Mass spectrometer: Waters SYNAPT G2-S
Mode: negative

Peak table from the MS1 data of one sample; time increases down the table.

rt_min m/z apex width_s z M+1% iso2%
3.91 475.115 8.1e2 65 - - -
3.91 289.163 6.2e2 52 - - -
3.91 389.176 4.2e2 25 - - -
3.91 431.142 3.1e2 37 - - -
3.91 353.119 3.0e2 17 - - -
3.97 183.102 1.5e3 20 - - -
3.97 281.100 9.4e2 44 - - -
3.97 181.086 6.4e2 37 - - -
3.97 261.073 5.5e2 73 - - -
3.97 311.145 4.3e2 28 - - -
3.97 249.111 4.3e2 28 - - -
4.05 227.127 1.4e3 20 - - -
4.05 387.069 1.4e3 28 - - -
4.05 471.142 4.3e2 28 - - -
4.05 357.112 4.1e2 52 - - -
4.05 186.929 3.3e2 105 - - -
4.05 521.153 2.4e2 25 - - -
4.11 373.145 1.4e3 20 - - -
4.11 443.091 1.0e3 40 - - -
4.11 451.150 7.6e2 40 - - -
4.11 519.178 7.3e2 25 - - -
4.11 401.176 6.7e2 60 - - -
4.11 359.076 4.1e2 21 - - -
4.19 397.143 1.5e3 17 - - -
4.19 130.966 1.5e3 85 - - -
4.19 271.026 1.4e3 28 - - -
4.19 505.128 1.1e3 20 - - -
4.19 287.147 6.4e2 28 - - -
4.19 163.039 4.8e2 25 - - -
4.19 489.091 4.7e2 32 - - -
4.19 452.916 3.3e2 20 - - -
4.24 469.160 1.1e3 20 - - -
4.24 407.184 8.3e2 28 - - -
4.24 213.112 5.7e2 45 - - -
4.24 275.089 4.6e2 37 - - -
4.32 443.147 1.5e3 28 - - -
4.32 539.239 1.4e3 28 - - -
4.32 341.118 3.1e2 48 - - -
4.32 304.911 3.0e2 40 - - -
4.32 407.844 2.7e2 32 - - -
4.38 411.196 1.4e3 25 - - -
4.38 431.185 1.4e3 77 - - -
4.38 471.177 1.0e3 20 - - -
4.38 387.124 6.0e2 45 - - -
4.44 407.127 1.2e3 28 - - -
4.44 203.069 1.1e3 25 - - -
4.44 395.126 1.0e3 37 - - -
4.44 411.067 9.3e2 28 - - -
4.44 371.129 6.2e2 24 - - -
4.52 265.103 1.4e3 17 - - -
4.52 411.142 8.0e2 20 - - -
4.58 329.101 1.6e3 13 - - -
4.58 368.077 1.1e3 17 - - -
4.58 199.132 6.3e2 17 - - -
4.66 325.035 1.4e3 25 - - -
4.66 277.162 1.3e3 28 - - -
4.66 415.153 1.3e3 33 - - -
4.66 291.086 8.8e2 21 - - -
4.66 429.168 7.6e2 44 - - -
4.66 513.185 6.5e2 28 - - -
4.66 475.119 4.4e2 52 - - -
4.66 487.112 2.3e2 45 - - -
4.72 365.083 1.2e3 25 - - -
4.72 271.114 6.6e2 28 - - -
4.72 387.195 5.4e2 45 - - -
4.72 305.098 5.2e2 32 - - -
4.80 313.035 1.2e3 15 - - -
4.80 146.960 8.4e2 150 - - -
4.80 117.928 4.5e2 113 - - -
4.85 481.123 1.4e3 12 - - -
4.85 433.106 6.3e2 37 - - -
4.91 293.100 8.7e2 37 - - -
4.91 310.927 5.8e2 72 - - -
4.91 371.895 3.4e2 53 - - -
4.91 157.011 2.8e2 48 - - -
4.99 381.113 1.1e3 41 - - -
4.99 384.927 6.0e2 20 - - -
4.99 304.910 4.4e2 65 - - -
4.99 254.915 4.2e2 43 - - -
4.99 339.863 3.8e2 32 - - -
4.99 187.096 2.4e2 36 - - -
5.05 355.098 1.2e3 12 - - -
5.05 289.882 7.7e2 73 - - -
5.05 376.158 5.3e2 16 - - -
5.05 452.915 4.0e2 48 - - -
5.05 311.057 3.8e2 35 - - -
5.05 254.925 3.7e2 53 - - -
5.05 389.169 2.8e2 20 - - -
5.13 421.106 1.3e3 20 - - -
5.13 447.179 1.1e3 23 - - -
5.13 501.187 8.9e2 33 - - -
5.13 536.210 8.6e2 16 - - -
5.13 479.106 8.0e2 21 - - -
5.13 401.173 7.4e2 16 - - -
5.13 253.104 6.0e2 16 - - -
5.13 207.929 5.4e2 117 - - -
5.13 397.142 4.8e2 25 - - -
5.13 495.172 3.3e2 32 - - -
5.13 274.882 3.0e2 65 - - -
5.13 149.907 2.9e2 72 - - -
5.13 271.873 2.8e2 52 - - -
5.19 429.130 1.3e3 20 - - -
5.19 149.060 1.3e3 12 - - -
5.19 413.136 1.0e3 25 - - -
5.19 318.132 4.9e2 25 - - -
5.19 163.940 3.2e2 53 - - -
5.19 329.867 3.0e2 36 - - -
5.19 450.197 2.4e2 35 - - -
5.19 424.811 1.9e2 33 - - -
5.19 465.838 1.5e2 16 - - -
5.27 347.166 1.3e3 20 - - -
5.27 403.155 1.2e3 25 - - -
5.27 497.231 1.0e3 15 - - -
5.27 378.913 5.7e2 56 - - -
5.27 397.854 5.3e2 48 - - -
5.27 317.876 4.9e2 121 - - -
5.27 240.903 3.9e2 60 - - -
5.27 527.240 3.8e2 36 - - -
5.27 588.884 2.4e2 43 - - -
5.27 164.927 2.4e2 48 - - -
5.27 327.050 2.2e2 32 - - -
5.27 162.893 2.1e2 48 - - -
5.27 211.907 2.0e2 45 - - -
5.27 259.179 1.7e2 20 - - -
5.27 178.948 1.4e2 20 - - -
5.32 316.944 1.1e3 60 - - -
5.32 384.930 6.3e2 45 - - -
5.38 447.217 1.3e3 20 - - -
5.38 180.972 1.0e3 48 - - -
5.38 101.941 9.7e2 171 - - -
5.38 195.912 9.6e2 85 - - -
5.38 457.200 5.0e2 16 - - -
5.38 175.958 3.6e2 45 - - -
5.38 161.925 2.5e2 48 - - -
5.46 507.139 1.1e3 20 - - -
5.46 242.941 9.4e2 52 - - -
5.46 151.923 8.4e2 93 - - -
5.46 373.090 5.3e2 20 - - -
5.46 496.215 5.1e2 20 - - -
5.46 285.130 4.7e2 12 - - -
5.46 274.173 3.2e2 33 - - -
5.46 443.858 2.2e2 53 - - -
5.52 243.877 6.8e2 125 - - -
5.52 241.107 5.7e2 33 - - -
5.52 121.029 5.2e2 25 - - -
5.52 114.988 1.9e2 36 - - -
5.52 356.825 1.6e2 36 - - -
5.60 391.100 1.2e3 20 - - -
5.60 111.009 2.5e2 32 - - -
5.60 301.066 2.0e2 28 - - -
5.66 407.091 1.2e3 20 - - -
5.66 441.131 3.1e2 37 - - -
5.66 207.101 2.9e2 20 - - -
5.74 289.065 1.2e3 40 - - -
5.74 181.084 1.1e3 15 - - -
5.74 349.197 1.1e3 28 - - -
5.74 229.142 7.2e2 37 - - -
5.80 369.059 1.6e3 32 - - -
5.80 407.127 8.9e2 25 - - -
5.80 451.152 8.5e2 37 - - -
5.80 384.168 8.4e2 25 - - -
5.80 397.144 8.2e2 24 - - -
5.80 263.089 7.1e2 33 - - -
5.80 416.157 3.5e2 20 - - -
5.85 423.120 1.6e3 24 - - -
5.85 453.129 1.6e3 20 - - -
5.85 455.091 6.0e2 24 - - -
5.85 521.117 4.2e2 24 - - -
5.85 313.122 3.9e2 37 - - -
5.93 391.154 1.3e3 25 - - -
5.93 431.082 9.2e2 32 - - -
5.93 401.175 7.4e2 36 - - -
5.93 499.169 7.1e2 40 - - -
5.93 291.119 5.5e2 29 - - -
5.93 307.114 4.6e2 45 - - -
5.99 339.104 1.5e3 24 - - -
5.99 519.141 9.3e2 41 - - -
5.99 259.152 8.8e2 17 - - -
5.99 349.147 5.0e2 24 - - -
5.99 483.139 3.2e2 32 - - -
6.07 335.168 1.2e3 22 - - -
6.07 429.131 1.1e3 32 - - -
6.07 471.177 9.6e2 72 - - -
6.07 293.133 8.3e2 12 - - -
6.07 327.104 7.8e2 29 - - -
6.07 449.102 6.9e2 37 - - -
6.07 443.147 6.4e2 40 - - -
6.07 475.114 6.4e2 44 - - -
6.07 348.144 6.3e2 25 - - -
6.07 444.189 5.9e2 52 - - -
6.07 297.129 4.2e2 24 - - -
6.13 475.171 1.5e3 22 - - -
6.13 447.122 1.0e3 29 - - -
6.13 419.130 9.8e2 34 - - -
6.13 477.131 8.4e2 57 - - -
6.13 285.131 5.9e2 29 - - -
6.13 493.166 5.4e2 20 - - -
6.13 487.112 5.1e2 32 - - -
6.13 505.219 4.9e2 49 - - -
6.13 547.266 4.4e2 25 - - -
